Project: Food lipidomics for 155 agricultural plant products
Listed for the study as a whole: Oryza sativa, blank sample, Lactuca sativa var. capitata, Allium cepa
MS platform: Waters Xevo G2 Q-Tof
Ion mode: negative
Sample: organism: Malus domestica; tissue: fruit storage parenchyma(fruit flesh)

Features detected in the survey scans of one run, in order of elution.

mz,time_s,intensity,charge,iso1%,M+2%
142.883,302,3.0e2,-,-,-
219.847,302,1.4e2,-,-,-
947.593,302,2.9e2,-,-,-
832.615,302,2.5e2,-,-,-
877.667,302,4.0e2,-,-,-
1009.508,302,1.8e2,-,-,-
672.463,302,1.1e2,-,-,-
943.656,303,3.6e2,-,-,-
802.561,303,2.8e2,-,-,-
136.051,303,2.2e2,-,-,-
696.468,303,2.8e2,-,-,-
868.530,303,1.4e2,-,-,-
960.656,303,1.3e2,-,-,-
134.885,303,3.1e2,-,-,-
814.566,303,2.1e2,-,-,-
914.679,303,1.8e2,-,-,-
324.714,304,3.0e2,-,-,-
934.628,304,1.8e2,-,-,-
949.616,304,2.8e2,-,-,-
1010.505,304,1.9e2,-,-,-
773.583,304,1.2e2,-,-,-
1600.227,304,3.5e2,-,-,-
322.718,304,2.8e2,-,-,-
101.934,304,1.8e2,-,-,-
830.675,304,4.4e2,-,-,-
671.463,304,4.0e2,-,-,-
913.681,304,2.2e2,-,-,-
832.600,304,1.6e2,-,-,-
870.490,304,1.4e2,-,-,-
691.431,305,4.3e2,-,-,-
1260.732,305,1.7e2,-,-,-
877.665,305,1.4e2,-,-,-
904.578,305,1.8e2,-,-,-
107.027,305,2.1e2,-,-,-
322.708,305,3.7e2,-,-,-
693.441,305,2.6e2,-,-,-
432.625,305,1.4e2,-,-,-
138.020,306,1.6e2,-,-,-
866.640,306,3.0e2,-,-,-
845.592,306,9.0e1,-,-,-
